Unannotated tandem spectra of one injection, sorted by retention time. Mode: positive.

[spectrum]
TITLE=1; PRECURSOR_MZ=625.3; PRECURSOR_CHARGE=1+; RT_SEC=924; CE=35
MZ           rel_int %
=========================
381.4        5
382.3        4
395.4        22
396.4        6
411.2        6
413.2        43
414.3        14
593.3        14
594.4        6
607.3        100
608.4        44

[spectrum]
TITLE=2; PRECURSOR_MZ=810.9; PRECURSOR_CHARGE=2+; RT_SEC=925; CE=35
MZ           rel_int %
=========================
665.9        14
666.6        15
671.2        5
680.0        100
681.1        19
722.4        15
723.2        14
727.7        9
728.5        5
736.4        81
737.2        93
788.0        18
788.6        13
793.5        15
994.5        6
1065.5       17
1066.6       6
1164.6       31
1165.6       17
1166.6       6
1221.6       15
1222.6       8

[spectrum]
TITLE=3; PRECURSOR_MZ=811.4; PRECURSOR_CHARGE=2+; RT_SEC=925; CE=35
MZ           rel_int %
=========================
665.9        13
666.5        18
680.1        90
681.1        18
722.4        15
723.0        11
723.8        7
727.6        7
736.4        100
737.1        99
738.1        12
788.1        26
789.1        8
793.6        9
994.4        8
1065.5       12
1066.6       7
1164.6       28
1165.6       18
1166.7       10
1221.6       14
1222.6       10

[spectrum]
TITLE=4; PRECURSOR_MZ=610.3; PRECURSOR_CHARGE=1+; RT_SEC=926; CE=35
MZ           rel_int %
=========================
195.2        15
236.2        9
365.3        12
366.4        4
368.3        8
397.2        100
398.3        22
436.3        9
448.3        89
449.3        19
577.3        25
578.3        8

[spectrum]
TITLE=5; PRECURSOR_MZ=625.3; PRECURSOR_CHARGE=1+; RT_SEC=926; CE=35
MZ           rel_int %
=========================
381.3        9
395.4        15
396.3        5
411.2        9
413.2        56
414.3        9
593.3        14
594.5        6
607.3        100
608.4        47

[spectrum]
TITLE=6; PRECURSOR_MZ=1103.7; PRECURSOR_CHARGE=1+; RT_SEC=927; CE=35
MZ           rel_int %
=========================
339.2        6
485.3        13
486.3        15
504.3        7
514.3        7
607.4        15
632.4        5
647.4        28
648.3        8
665.3        100
666.3        45
667.3        7
745.5        7
834.3        5
891.7        8
892.4        14
893.4        9
1043.5       38
1044.5       19
1045.5       6
1083.6       17
1084.6       20

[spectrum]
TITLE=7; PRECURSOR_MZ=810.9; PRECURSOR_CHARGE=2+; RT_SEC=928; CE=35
MZ           rel_int %
=========================
308.3        6
665.9        18
666.6        17
680.1        94
681.1        22
722.4        16
723.1        14
727.8        6
736.4        100
737.1        97
738.0        6
788.2        31
789.0        8
793.3        10
994.5        7
1065.5       16
1066.5       7
1164.6       30
1165.6       19
1166.7       9
1221.6       15
1222.7       9

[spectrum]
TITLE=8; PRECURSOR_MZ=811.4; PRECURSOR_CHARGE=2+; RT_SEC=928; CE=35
MZ           rel_int %
=========================
308.3        6
666.0        12
666.6        5
680.1        96
681.1        21
722.7        23
723.4        11
727.7        6
728.6        6
736.4        91
737.1        100
738.0        9
788.2        23
789.0        12
793.2        19
994.7        5
1065.5       11
1164.6       34
1165.6       10
1166.7       5
1221.6       8
1222.7       5

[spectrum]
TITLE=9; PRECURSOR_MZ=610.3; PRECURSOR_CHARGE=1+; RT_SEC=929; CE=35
MZ           rel_int %
=========================
195.1        20
236.2        11
365.2        15
366.4        6
368.3        12
395.3        4
396.4        9
397.3        100
398.4        26
436.2        18
437.2        4
448.3        99
449.3        24
577.3        27
578.4        8

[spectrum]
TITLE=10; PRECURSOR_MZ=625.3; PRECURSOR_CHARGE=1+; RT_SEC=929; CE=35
MZ           rel_int %
=========================
321.9        4
381.2        5
395.3        19
396.4        6
411.3        5
413.2        49
414.3        10
593.3        9
607.4        100
608.3        34

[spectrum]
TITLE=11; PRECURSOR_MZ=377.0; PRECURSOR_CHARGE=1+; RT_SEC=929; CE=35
MZ           rel_int %
=========================
308.1        100
309.2        18
310.0        81

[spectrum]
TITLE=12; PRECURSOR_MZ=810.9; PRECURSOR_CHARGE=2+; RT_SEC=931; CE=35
MZ           rel_int %
=========================
666.1        18
667.1        5
679.8        31
680.4        34
681.1        10
722.7        17
723.6        5
727.8        7
736.6        100
737.5        22
788.0        13
788.8        9
793.2        10
794.1        6
994.5        5
1065.6       9
1066.6       5
1164.6       22
1165.6       12
1221.6       12
1222.6       5

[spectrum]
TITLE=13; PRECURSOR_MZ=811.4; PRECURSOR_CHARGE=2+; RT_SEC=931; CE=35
MZ           rel_int %
=========================
665.9        9
666.6        13
679.9        34
680.5        32
722.6        14
727.7        4
736.6        100
737.6        18
788.1        14
789.1        6
794.2        6
1065.6       8
1164.5       20
1165.6       10
1221.6       8
1222.7       4

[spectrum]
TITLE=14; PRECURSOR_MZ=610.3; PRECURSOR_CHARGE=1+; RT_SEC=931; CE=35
MZ           rel_int %
=========================
195.2        17
236.1        8
365.4        12
366.4        5
368.2        9
397.2        100
398.4        21
436.2        16
448.3        91
449.3        19
577.3        21
578.4        9
592.5        5

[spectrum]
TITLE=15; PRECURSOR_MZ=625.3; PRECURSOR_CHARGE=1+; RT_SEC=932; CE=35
MZ           rel_int %
=========================
381.3        9
395.4        19
396.3        10
411.3        6
413.3        61
414.3        12
508.7        4
509.3        7
593.4        12
607.4        100
608.4        49

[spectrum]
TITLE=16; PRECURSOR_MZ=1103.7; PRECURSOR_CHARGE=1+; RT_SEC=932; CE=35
MZ           rel_int %
=========================
339.3        7
485.3        12
486.4        17
487.6        5
504.3        7
607.4        13
633.1        6
647.3        22
648.6        10
665.4        100
666.4        38
667.5        13
745.4        6
834.3        9
859.5        5
892.3        9
893.4        10
1043.4       40
1044.5       21
1045.5       8
1083.6       19
1084.7       10

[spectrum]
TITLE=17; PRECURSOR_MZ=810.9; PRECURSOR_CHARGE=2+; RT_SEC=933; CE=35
MZ           rel_int %
=========================
666.1        15
680.1        48
681.1        12
722.6        17
727.8        6
736.6        100
737.6        14
788.1        14
792.7        4
793.7        10
1065.5       9
1066.5       4
1164.6       19
1165.6       10
1221.6       8
1222.6       7

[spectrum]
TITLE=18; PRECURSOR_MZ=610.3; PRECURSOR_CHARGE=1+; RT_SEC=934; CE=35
MZ           rel_int %
=========================
195.2        15
224.2        5
236.2        7
365.3        12
368.2        12
396.5        12
397.3        96
398.3        23
436.3        12
448.3        100
449.3        23
577.3        25
578.3        7
592.4        4

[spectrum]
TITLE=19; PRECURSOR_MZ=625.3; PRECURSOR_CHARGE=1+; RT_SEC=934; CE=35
MZ           rel_int %
=========================
381.2        10
395.3        11
396.3        5
411.2        7
413.3        46
414.4        12
508.8        10
593.4        11
594.4        5
607.3        100
608.4        31

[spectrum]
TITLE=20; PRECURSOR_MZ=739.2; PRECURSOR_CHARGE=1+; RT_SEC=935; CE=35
MZ           rel_int %
=========================
247.3        14
271.2        16
287.2        57
289.1        30
301.2        14
409.1        32
427.1        58
428.1        7
439.2        5
449.2        76
450.5        14
451.2        32
491.2        8
571.3        12
572.5        5
575.2        48
576.3        19
577.1        9
587.1        15
591.1        100
592.2        26
613.1        4

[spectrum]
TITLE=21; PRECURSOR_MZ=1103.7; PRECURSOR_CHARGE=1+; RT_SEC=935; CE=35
MZ           rel_int %
=========================
339.3        8
485.4        11
486.4        8
536.3        5
537.4        5
608.1        5
632.3        6
647.3        20
648.3        7
665.3        100
666.3        39
667.3        9
745.4        5
859.6        6
891.7        8
892.5        11
1043.4       33
1044.5       24
1083.7       17
1084.7       7
1085.7       5

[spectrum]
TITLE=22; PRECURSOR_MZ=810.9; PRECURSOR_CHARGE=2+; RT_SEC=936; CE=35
MZ           rel_int %
=========================
666.1        20
667.0        5
680.0        59
680.9        13
681.8        4
722.6        20
736.7        100
737.6        24
787.9        10
788.6        4
793.4        5
994.7        5
1065.5       9
1066.5       5
1164.6       23
1165.6       14
1221.6       10
1222.6       6

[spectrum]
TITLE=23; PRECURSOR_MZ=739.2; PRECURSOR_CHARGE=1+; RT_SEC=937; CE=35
MZ           rel_int %
=========================
247.2        32
248.2        9
271.1        7
283.1        12
287.1        100
289.0        56
301.0        24
409.1        43
427.1        98
428.0        7
437.2        8
449.2        90
451.0        44
452.2        10
559.5        6
571.1        24
575.3        57
576.1        15
577.2        29
587.2        43
591.2        95
592.0        16

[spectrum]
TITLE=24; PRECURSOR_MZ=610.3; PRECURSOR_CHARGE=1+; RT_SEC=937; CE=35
MZ           rel_int %
=========================
195.2        14
236.2        10
365.2        13
366.3        5
368.2        10
395.5        4
396.6        11
397.3        96
398.4        24
436.3        11
448.3        100
449.2        24
450.3        5
577.3        22
578.5        10

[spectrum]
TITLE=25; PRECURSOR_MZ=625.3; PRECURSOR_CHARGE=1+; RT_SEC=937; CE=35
MZ           rel_int %
=========================
195.0        5
322.2        7
381.3        8
395.3        20
411.5        7
413.3        56
414.3        11
509.1        20
593.3        10
594.6        6
607.3        100
608.4        35

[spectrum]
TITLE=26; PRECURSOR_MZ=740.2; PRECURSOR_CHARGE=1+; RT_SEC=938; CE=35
MZ           rel_int %
=========================
247.2        17
271.2        15
283.2        9
287.2        75
288.3        10
289.2        39
301.1        28
409.2        55
427.1        83
428.2        17
449.2        100
450.2        25
451.1        42
452.2        12
559.3        7
571.1        15
576.3        21
577.1        24
587.1        23
588.2        8
592.0        17
593.0        8

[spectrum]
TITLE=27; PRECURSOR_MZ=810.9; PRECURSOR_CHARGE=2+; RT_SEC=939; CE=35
MZ           rel_int %
=========================
666.1        21
680.1        67
681.1        18
722.8        19
727.7        6
736.7        100
737.6        23
787.9        11
788.6        8
793.6        11
994.5        5
1065.5       9
1066.6       4
1164.7       19
1165.7       11
1166.6       5
1221.6       9
1222.6       6

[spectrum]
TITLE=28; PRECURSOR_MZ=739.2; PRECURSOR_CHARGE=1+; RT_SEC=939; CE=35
MZ           rel_int %
=========================
247.2        29
271.2        15
275.2        7
283.1        14
287.2        87
289.2        66
301.2        22
313.1        7
329.2        10
409.2        38
427.0        100
428.1        15
449.1        85
451.0        61
491.2        11
569.2        10
571.3        11
575.2        59
576.3        25
577.1        32
587.3        32
591.1        27

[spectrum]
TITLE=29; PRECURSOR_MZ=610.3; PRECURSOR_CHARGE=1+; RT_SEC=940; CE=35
MZ           rel_int %
=========================
195.1        16
236.2        7
365.3        13
368.2        9
395.4        4
396.6        11
397.3        90
398.3        25
436.3        13
448.3        100
449.3        22
450.2        4
577.3        23
578.3        9
592.3        4

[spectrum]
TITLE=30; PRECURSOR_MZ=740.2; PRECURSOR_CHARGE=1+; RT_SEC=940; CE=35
MZ           rel_int %
=========================
247.3        29
271.2        11
273.3        7
283.2        14
287.2        73
288.1        16
289.1        43
290.3        12
301.1        15
409.3        37
410.3        11
427.1        100
428.1        23
449.1        89
450.2        21
451.2        47
571.2        28
576.2        19
577.1        30
578.3        8
587.2        29
588.1        9

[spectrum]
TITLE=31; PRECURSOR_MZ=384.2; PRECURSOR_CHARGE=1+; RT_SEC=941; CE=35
MZ           rel_int %
=========================
205.0        20
213.2        7
222.1        100
223.2        8

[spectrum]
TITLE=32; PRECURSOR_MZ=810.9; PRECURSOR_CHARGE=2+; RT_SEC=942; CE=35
MZ           rel_int %
=========================
665.8        7
666.6        7
679.9        34
680.7        33
722.7        17
727.4        4
736.6        100
737.6        16
788.2        15
789.2        4
793.2        7
994.5        7
1065.5       6
1066.6       5
1164.6       20
1165.6       11
1166.6       5
1221.7       8
1222.7       6

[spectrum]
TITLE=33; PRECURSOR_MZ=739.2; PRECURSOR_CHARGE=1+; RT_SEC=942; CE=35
MZ           rel_int %
=========================
247.1        19
271.2        14
273.1        9
283.1        10
287.2        88
288.5        10
289.2        49
300.8        21
409.2        58
425.1        13
427.0        98
428.2        13
449.1        100
450.2        10
451.1        50
491.1        11
571.2        31
575.1        66
576.1        20
577.1        28
587.2        42
591.0        22

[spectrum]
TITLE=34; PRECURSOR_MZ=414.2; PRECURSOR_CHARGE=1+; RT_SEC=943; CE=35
MZ           rel_int %
=========================
379.1        27
396.5        13
397.1        100

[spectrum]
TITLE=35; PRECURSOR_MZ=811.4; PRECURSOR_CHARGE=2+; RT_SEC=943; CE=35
MZ           rel_int %
=========================
665.8        8
666.6        10
679.9        37
680.6        36
722.7        17
727.7        8
736.7        100
737.6        23
788.1        14
789.1        4
793.4        7
1065.5       10
1066.6       4
1164.6       18
1165.5       11
1166.8       4
1221.6       9
1222.6       6

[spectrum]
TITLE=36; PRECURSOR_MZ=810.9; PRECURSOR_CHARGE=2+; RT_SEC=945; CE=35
MZ           rel_int %
=========================
666.2        24
680.1        69
681.0        9
722.7        19
723.6        4
727.8        7
736.6        100
737.6        22
787.9        12
788.7        15
793.2        8
994.5        4
1065.6       8
1066.5       6
1164.6       20
1165.7       14
1221.6       10
1222.6       5

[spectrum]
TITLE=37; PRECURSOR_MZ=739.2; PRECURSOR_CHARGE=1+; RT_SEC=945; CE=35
MZ           rel_int %
=========================
247.2        27
271.1        10
283.3        14
287.1        100
288.2        7
289.2        52
301.2        32
329.1        8
409.1        58
427.1        80
428.2        13
433.2        6
449.2        72
451.0        50
491.0        6
571.3        11
575.2        52
576.2        14
577.1        19
587.1        31
591.2        14
592.2        6

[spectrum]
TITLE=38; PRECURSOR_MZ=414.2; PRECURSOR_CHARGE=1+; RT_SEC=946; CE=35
MZ           rel_int %
=========================
379.1        27
396.9        100

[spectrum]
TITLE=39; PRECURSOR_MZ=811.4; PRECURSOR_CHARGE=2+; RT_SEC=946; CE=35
MZ           rel_int %
=========================
666.2        15
680.1        56
681.0        13
722.7        18
723.6        4
728.2        5
736.6        100
737.6        18
788.1        17
788.9        5
793.3        7
1065.5       8
1164.6       19
1165.6       10
1166.6       4
1221.5       7
1222.7       5

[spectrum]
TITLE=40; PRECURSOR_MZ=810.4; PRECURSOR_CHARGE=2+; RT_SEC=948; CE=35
MZ           rel_int %
=========================
666.1        20
680.1        69
681.2        12
722.8        22
727.7        5
736.6        100
737.6        29
788.2        30
789.2        5
793.3        12
794.0        6
994.5        6
1065.5       9
1164.7       23
1165.6       14
1166.7       6
1221.6       13
1222.7       6

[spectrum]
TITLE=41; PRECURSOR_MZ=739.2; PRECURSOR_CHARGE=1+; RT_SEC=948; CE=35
MZ           rel_int %
=========================
247.2        29
271.1        7
275.2        8
283.2        7
287.2        100
289.1        59
301.0        35
329.2        16
409.2        52
425.0        8
427.0        99
428.2        14
449.1        90
451.0        73
491.2        10
559.0        7
571.2        22
575.2        54
576.3        21
577.0        18
587.2        31
591.1        23

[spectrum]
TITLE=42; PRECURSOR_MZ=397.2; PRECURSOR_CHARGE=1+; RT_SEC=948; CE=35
MZ           rel_int %
=========================
215.0        7
307.0        5
361.2        11
379.0        100

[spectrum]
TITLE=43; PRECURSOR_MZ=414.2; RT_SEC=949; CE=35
MZ           rel_int %
=========================
346.0        8
379.1        28
395.2        6
396.4        35
397.1        100

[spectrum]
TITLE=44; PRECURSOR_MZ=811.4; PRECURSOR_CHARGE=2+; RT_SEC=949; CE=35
MZ           rel_int %
=========================
665.9        9
666.6        10
680.1        62
681.1        15
722.6        13
727.4        4
728.4        6
736.6        100
737.6        21
787.9        10
788.6        11
793.3        8
994.5        5
1065.7       7
1066.6       6
1164.6       17
1165.5       12
1166.5       5
1221.6       10
1222.7       5

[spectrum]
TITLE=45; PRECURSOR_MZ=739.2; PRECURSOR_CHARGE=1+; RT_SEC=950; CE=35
MZ           rel_int %
=========================
247.1        24
271.1        10
275.2        9
283.2        13
287.1        86
289.1        59
301.1        26
329.1        6
409.1        71
425.2        6
427.0        91
428.3        6
449.2        100
451.1        63
491.1        7
559.1        9
571.1        25
575.2        40
576.3        26
577.2        20
587.1        36
591.1        13

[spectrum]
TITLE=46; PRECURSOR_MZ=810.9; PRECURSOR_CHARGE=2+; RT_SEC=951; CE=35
MZ           rel_int %
=========================
666.1        23
680.1        56
681.1        16
722.6        17
727.6        6
736.6        100
737.5        22
787.8        5
788.5        12
793.3        8
994.5        9
1065.6       9
1164.6       22
1165.6       9
1166.6       5
1221.6       9
1222.7       5

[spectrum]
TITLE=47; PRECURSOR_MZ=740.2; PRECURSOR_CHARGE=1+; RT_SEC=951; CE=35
MZ           rel_int %
=========================
247.3        25
259.2        8
271.2        11
275.2        8
283.2        10
287.1        74
288.1        9
289.2        54
301.0        18
409.2        39
410.2        10
427.0        100
428.1        19
449.1        98
450.2        22
451.1        51
452.1        7
571.2        16
576.2        9
577.2        19
578.2        6
587.1        24

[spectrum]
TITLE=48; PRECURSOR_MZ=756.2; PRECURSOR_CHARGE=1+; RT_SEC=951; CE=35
MZ           rel_int %
=========================
427.1        14
449.1        34
451.1        7
602.7        5
738.6        46
739.2        100

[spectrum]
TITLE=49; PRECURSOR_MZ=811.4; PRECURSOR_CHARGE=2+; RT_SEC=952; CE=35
MZ           rel_int %
=========================
666.1        15
667.0        5
680.1        49
681.1        10
722.7        14
723.7        5
727.9        7
736.6        100
737.7        12
788.2        13
793.7        6
1065.5       8
1164.6       15
1165.6       12
1221.6       9
1222.7       5

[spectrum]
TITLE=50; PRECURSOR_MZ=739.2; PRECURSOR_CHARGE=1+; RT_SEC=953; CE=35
MZ           rel_int %
=========================
247.1        24
259.1        6
271.1        15
275.1        8
283.3        9
287.2        92
289.1        58
301.1        24
409.2        50
410.1        8
427.0        88
428.1        7
449.2        100
450.5        8
451.2        50
569.2        6
571.1        20
575.2        43
576.2        13
577.2        26
587.1        33
591.1        9

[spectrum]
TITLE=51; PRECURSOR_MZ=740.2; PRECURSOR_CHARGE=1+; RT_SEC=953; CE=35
MZ           rel_int %
=========================
247.2        31
271.1        10
275.2        7
283.2        8
287.1        79
288.3        13
289.1        51
290.1        7
301.1        22
409.1        56
410.3        10
427.1        100
428.1        16
449.2        97
450.3        23
451.1        49
452.0        11
491.1        9
571.3        22
576.1        11
577.1        22
587.2        26

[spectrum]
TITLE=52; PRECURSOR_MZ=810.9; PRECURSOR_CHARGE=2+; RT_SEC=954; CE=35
MZ           rel_int %
=========================
308.2        7
666.2        34
680.1        96
681.1        23
722.4        19
723.1        13
727.7        12
728.6        5
736.4        86
737.1        100
738.1        8
788.1        21
789.0        7
793.2        15
994.5        7
1065.6       14
1066.6       6
1164.6       30
1165.6       16
1166.6       8
1221.7       15
1222.7       10

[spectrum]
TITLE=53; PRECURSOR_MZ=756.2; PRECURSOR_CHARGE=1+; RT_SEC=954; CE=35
MZ           rel_int %
=========================
427.2        5
449.2        42
451.1        6
575.0        5
738.9        100
739.6        5

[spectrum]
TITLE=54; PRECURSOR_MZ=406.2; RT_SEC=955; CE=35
MZ           rel_int %
=========================
259.1        100
260.2        11
277.1        9

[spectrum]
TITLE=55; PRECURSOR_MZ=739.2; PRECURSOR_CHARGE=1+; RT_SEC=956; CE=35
MZ           rel_int %
=========================
229.1        6
247.2        30
271.1        14
283.3        10
287.1        72
289.1        46
301.0        16
329.2        6
409.1        47
410.4        6
427.1        100
428.1        9
449.1        75
451.0        60
491.3        8
571.2        16
575.1        53
576.2        18
577.1        18
587.1        31
591.1        30
721.2        6

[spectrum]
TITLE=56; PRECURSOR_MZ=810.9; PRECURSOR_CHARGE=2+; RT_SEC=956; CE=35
MZ           rel_int %
=========================
308.2        6
665.9        18
666.6        19
679.9        57
680.6        63
722.6        27
723.5        6
727.7        9
736.4        91
737.1        100
788.0        27
789.0        8
793.1        10
994.5        11
995.5        6
1065.5       12
1066.5       8
1164.6       31
1165.5       17
1166.5       6
1221.7       11
1222.7       12

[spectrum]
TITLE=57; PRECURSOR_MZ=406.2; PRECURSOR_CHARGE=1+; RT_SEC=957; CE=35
MZ           rel_int %
=========================
259.2        100
260.2        11
277.1        10

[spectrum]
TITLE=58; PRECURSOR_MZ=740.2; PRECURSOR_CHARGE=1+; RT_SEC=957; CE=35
MZ           rel_int %
=========================
229.0        7
247.2        18
271.2        10
283.2        10
287.2        55
289.2        49
290.2        7
301.2        21
409.1        28
410.4        10
427.1        69
428.1        24
449.2        100
450.5        26
451.2        39
452.2        16
571.2        14
576.1        26
577.2        24
587.1        15
588.1        8
592.2        14

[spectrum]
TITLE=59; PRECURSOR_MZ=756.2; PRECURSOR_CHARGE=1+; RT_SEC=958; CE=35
MZ           rel_int %
=========================
287.0        5
331.0        5
409.3        10
427.2        8
443.4        7
449.2        11
463.5        9
536.6        11
570.6        8
577.3        5
582.2        9
609.5        5
647.6        15
739.0        100

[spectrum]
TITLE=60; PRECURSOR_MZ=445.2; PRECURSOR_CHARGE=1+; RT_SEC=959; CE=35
MZ           rel_int %
=========================
217.3        23
330.2        100
331.2        4
427.3        34

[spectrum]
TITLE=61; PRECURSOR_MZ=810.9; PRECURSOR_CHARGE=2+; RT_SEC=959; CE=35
MZ           rel_int %
=========================
308.3        4
665.9        11
666.6        12
680.1        65
681.1        14
722.7        13
723.6        5
727.7        6
736.6        100
737.6        26
787.9        12
788.6        7
793.3        10
994.5        5
1065.5       10
1066.6       4
1164.6       20
1165.5       12
1221.6       9
1222.7       7

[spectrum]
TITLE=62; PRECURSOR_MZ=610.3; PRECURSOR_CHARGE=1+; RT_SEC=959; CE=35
MZ           rel_int %
=========================
195.2        13
236.1        10
365.3        13
368.4        9
395.3        5
396.4        6
397.3        94
398.3        24
436.2        13
448.3        100
449.3        23
450.3        5
577.4        24
578.4        7

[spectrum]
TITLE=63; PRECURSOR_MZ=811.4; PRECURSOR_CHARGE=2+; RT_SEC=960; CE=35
MZ           rel_int %
=========================
665.9        11
666.6        9
679.8        33
680.6        31
681.4        4
722.6        20
727.7        7
736.6        100
737.6        21
788.2        21
793.3        8
794.2        4
1065.5       7
1066.5       6
1164.6       20
1165.5       12
1166.7       4
1221.7       9
1222.7       5

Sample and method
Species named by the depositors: Glycine max
Mass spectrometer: LTQ-FT (Thermo Fisher Scientific)
Run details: tissue: green seed; cultivar: Tanbakuro; organism: Glycine max
Dataset: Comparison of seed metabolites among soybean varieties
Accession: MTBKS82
